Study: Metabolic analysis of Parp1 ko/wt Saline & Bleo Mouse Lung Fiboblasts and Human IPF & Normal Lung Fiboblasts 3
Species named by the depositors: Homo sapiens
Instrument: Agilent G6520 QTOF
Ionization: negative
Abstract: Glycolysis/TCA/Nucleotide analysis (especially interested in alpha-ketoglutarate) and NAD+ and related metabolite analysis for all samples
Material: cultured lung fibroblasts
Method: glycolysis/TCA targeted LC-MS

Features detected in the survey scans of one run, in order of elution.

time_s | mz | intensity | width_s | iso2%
8 | 225.080 | 5.9e2 | 22 | -
11 | 757.977 | 8.4e2 | 65 | -
11 | 235.181 | 6.8e2 | 9 | -
11 | 177.038 | 6.1e2 | 5 | -
11 | 262.059 | 5.4e2 | 6 | -
12 | 274.050 | 1.1e3 | 13 | -
13 | 286.103 | 6.3e2 | 9 | -
14 | 253.215 | 1.1e3 | 11 | -
14 | 223.018 | 6.6e2 | 6 | -
14 | 340.991 | 6.3e2 | 21 | -
14 | 250.036 | 6.3e2 | 9 | -
14 | 347.081 | 4.9e2 | 11 | -
15 | 423.095 | 6.5e2 | 9 | -
16 | 279.234 | 5.8e2 | 10 | -
17 | 177.041 | 7.7e2 | 9 | -
18 | 299.002 | 9.0e2 | 31 | -
18 | 1006.973 | 6.2e2 | 17 | -
19 | 171.103 | 8.5e2 | 8 | -
19 | 265.149 | 6.3e2 | 18 | -
19 | 112.985 | 6.3e2 | 23 | -
19 | 181.003 | 5.4e2 | 13 | -
20 | 201.033 | 5.9e2 | 10 | -
20 | 960.981 | 5.3e2 | 11 | -
21 | 305.014 | 8.2e2 | 8 | -
21 | 469.947 | 6.3e2 | 12 | -
21 | 158.079 | 6.3e2 | 11 | -
21 | 883.002 | 5.5e2 | 9 | -
25 | 158.124 | 5.2e2 | 22 | -
26 | 232.928 | 5.3e2 | 9 | -
26 | 117.017 | 5.0e2 | 19 | -
27 | 171.101 | 9.7e2 | 21 | -
27 | 177.038 | 7.8e2 | 8 | -
27 | 195.030 | 6.1e2 | 11 | -
27 | 130.084 | 5.2e2 | 7 | -
28 | 271.083 | 6.4e2 | 14 | -
28 | 94.923 | 5.7e2 | 13 | -
29 | 225.077 | 7.5e2 | 28 | -
29 | 197.060 | 5.7e2 | 21 | -
29 | 265.145 | 5.4e2 | 16 | -
29 | 885.998 | 4.8e2 | 18 | -
30 | 727.547 | 4.8e2 | 9 | -
31 | 235.179 | 9.8e2 | 23 | -
32 | 1036.055 | 5.1e2 | 14 | -
34 | 316.062 | 7.6e2 | 30 | -
35 | 603.953 | 7.3e2 | 11 | -
35 | 329.095 | 6.9e2 | 15 | -
36 | 174.989 | 8.4e2 | 19 | -
36 | 293.178 | 6.6e2 | 28 | -
36 | 201.038 | 5.6e2 | 8 | -
36 | 249.972 | 5.5e2 | 12 | -
36 | 909.992 | 5.5e2 | 29 | -
37 | 828.992 | 6.0e2 | 8 | -
39 | 129.091 | 1.1e3 | 36 | -
39 | 339.029 | 7.7e2 | 8 | -
39 | 196.901 | 6.3e2 | 11 | -
39 | 116.074 | 5.5e2 | 10 | -
39 | 609.947 | 5.3e2 | 5 | -
40 | 329.088 | 6.6e2 | 9 | -
41 | 298.995 | 9.9e2 | 7 | -
41 | 177.041 | 8.7e2 | 16 | -
41 | 271.083 | 7.3e2 | 17 | -
41 | 1010.021 | 5.9e2 | 25 | -
41 | 1092.132 | 5.5e2 | 36 | -
41 | 952.016 | 4.9e2 | 20 | -
42 | 265.150 | 5.7e2 | 4 | -
42 | 195.028 | 5.6e2 | 9 | -
42 | 1005.002 | 4.9e2 | 8 | -
42 | 322.962 | 4.9e2 | 14 | -
43 | 311.167 | 9.6e2 | 85 | -
43 | 225.081 | 7.0e2 | 19 | -
44 | 345.088 | 9.9e2 | 21 | -
44 | 176.896 | 5.9e2 | 69 | -
44 | 429.003 | 5.2e2 | 19 | -
45 | 258.920 | 9.3e2 | 34 | -
45 | 330.917 | 5.3e2 | 35 | -
45 | 276.050 | 5.0e2 | 8 | -
46 | 325.014 | 6.8e2 | 15 | -
46 | 116.074 | 5.9e2 | 19 | -
46 | 249.157 | 5.1e2 | 9 | -
48 | 417.071 | 9.0e2 | 75 | -
48 | 316.063 | 8.0e2 | 14 | -
48 | 380.986 | 5.3e2 | 26 | -
49 | 305.014 | 1.0e3 | 14 | -
49 | 305.243 | 9.6e2 | 4 | -
49 | 593.977 | 9.0e2 | 57 | -
49 | 195.030 | 7.5e2 | 44 | -
49 | 968.995 | 6.9e2 | 20 | -
49 | 195.906 | 5.8e2 | 11 | -
49 | 312.909 | 5.2e2 | 9 | -
50 | 225.076 | 6.9e2 | 12 | -
51 | 262.058 | 8.0e2 | 9 | -
51 | 174.953 | 5.0e2 | 8 | -
52 | 171.101 | 1.1e3 | 13 | -
52 | 250.040 | 6.9e2 | 14 | -
52 | 157.086 | 5.2e2 | 11 | -
53 | 177.038 | 6.7e2 | 8 | -
53 | 130.086 | 6.4e2 | 13 | -
54 | 277.042 | 6.3e2 | 8 | -
55 | 293.173 | 6.6e2 | 15 | -
55 | 329.094 | 6.1e2 | 18 | -
56 | 197.059 | 6.2e2 | 7 | -
56 | 1036.061 | 5.7e2 | 39 | -
56 | 185.156 | 5.0e2 | 9 | -
57 | 884.006 | 9.2e2 | 72 | -
57 | 210.933 | 8.4e2 | 11 | -
57 | 840.007 | 6.9e2 | 7 | -
57 | 340.997 | 6.5e2 | 5 | -
57 | 858.970 | 6.3e2 | 13 | -
57 | 429.007 | 5.9e2 | 20 | -
57 | 265.008 | 5.7e2 | 8 | -
57 | 1005.004 | 5.3e2 | 19 | -
58 | 603.958 | 1.1e3 | 22 | -
58 | 258.919 | 9.1e2 | 39 | -
59 | 785.977 | 8.6e2 | 8 | -
59 | 976.001 | 8.5e2 | 9 | -
59 | 357.930 | 8.1e2 | 24 | -
59 | 1006.974 | 6.5e2 | 38 | -
59 | 242.218 | 5.8e2 | 17 | -
60 | 345.091 | 9.5e2 | 8 | -
60 | 449.099 | 5.0e2 | 9 | -
61 | 423.091 | 8.0e2 | 70 | -
62 | 692.969 | 5.2e2 | 24 | -
63 | 469.944 | 7.9e2 | 63 | -
63 | 152.929 | 7.9e2 | 13 | -
63 | 969.006 | 7.5e2 | 8 | -
63 | 962.991 | 5.6e2 | 25 | -
63 | 1010.026 | 5.0e2 | 30 | -
64 | 286.103 | 6.2e2 | 39 | -
64 | 347.092 | 5.9e2 | 8 | -
65 | 189.008 | 5.4e2 | 12 | -
65 | 195.904 | 5.3e2 | 37 | -
66 | 340.994 | 6.7e2 | 6 | -
67 | 271.085 | 8.3e2 | 28 | -
67 | 197.806 | 5.1e2 | 31 | -
67 | 380.985 | 4.8e2 | 6 | -
67 | 316.060 | 9.8e2 | 45 | -
67 | 209.068 | 7.9e2 | 19 | -
67 | 325.011 | 7.8e2 | 23 | -
67 | 388.131 | 5.8e2 | 57 | -
68 | 210.930 | 9.2e2 | 23 | -
68 | 209.071 | 7.8e2 | 26 | -
69 | 345.014 | 6.7e2 | 7 | -
69 | 387.011 | 6.2e2 | 11 | -
69 | 142.020 | 5.5e2 | 27 | -
69 | 201.040 | 4.8e2 | 8 | -
69 | 185.155 | 4.8e2 | 16 | -
70 | 265.147 | 7.8e2 | 40 | -
70 | 982.289 | 5.8e2 | 4 | -
70 | 1080.005 | 5.4e2 | 21 | -
71 | 258.922 | 8.7e2 | 37 | -
71 | 181.007 | 6.2e2 | 17 | -
71 | 982.393 | 5.7e2 | 7 | -
73 | 250.040 | 9.0e2 | 22 | -
75 | 235.181 | 1.0e3 | 53 | -
75 | 299.001 | 8.8e2 | 41 | -
75 | 435.083 | 8.3e2 | 48 | -
75 | 606.992 | 5.0e2 | 11 | -
77 | 225.080 | 6.8e2 | 9 | -
77 | 192.957 | 6.4e2 | 59 | -
77 | 330.920 | 4.9e2 | 16 | -
78 | 116.073 | 5.4e2 | 22 | -
78 | 277.048 | 4.9e2 | 14 | -
78 | 341.000 | 4.9e2 | 10 | -
79 | 269.245 | 9.2e2 | 29 | -
79 | 329.090 | 5.9e2 | 46 | -
79 | 286.099 | 4.8e2 | 14 | -
80 | 235.179 | 7.1e2 | 7 | -
82 | 999.016 | 9.8e2 | 57 | -
82 | 828.990 | 9.5e2 | 30 | -
82 | 969.002 | 8.0e2 | 14 | -
82 | 262.061 | 7.4e2 | 13 | -
82 | 242.176 | 6.4e2 | 12 | -
82 | 984.993 | 6.1e2 | 41 | -
82 | 345.006 | 5.9e2 | 7 | -
82 | 1005.006 | 5.2e2 | 32 | -
83 | 303.230 | 1.0e3 | 10 | -
83 | 151.052 | 9.1e2 | 33 | -
83 | 357.929 | 9.1e2 | 25 | -
83 | 481.961 | 9.0e2 | 8 | -
83 | 347.009 | 8.2e2 | 43 | -
83 | 181.006 | 7.9e2 | 11 | -
83 | 840.001 | 7.2e2 | 12 | -
83 | 962.997 | 5.4e2 | 16 | -
83 | 692.974 | 5.2e2 | 8 | -
83 | 866.005 | 5.0e2 | 41 | -
84 | 780.027 | 9.9e2 | 63 | -
84 | 189.010 | 4.9e2 | 6 | -
86 | 199.169 | 9.9e2 | 84 | -
86 | 271.085 | 8.8e2 | 35 | -
86 | 130.088 | 6.2e2 | 50 | -
86 | 158.081 | 5.6e2 | 20 | -
87 | 724.096 | 4.9e2 | 16 | -
89 | 286.104 | 5.7e2 | 6 | -
90 | 1006.980 | 6.0e2 | 24 | -
90 | 249.974 | 5.6e2 | 11 | -
91 | 250.037 | 7.1e2 | 10 | -
91 | 209.070 | 7.0e2 | 8 | -
91 | 305.245 | 6.6e2 | 12 | -
91 | 858.978 | 6.6e2 | 30 | -
91 | 195.034 | 6.6e2 | 9 | -
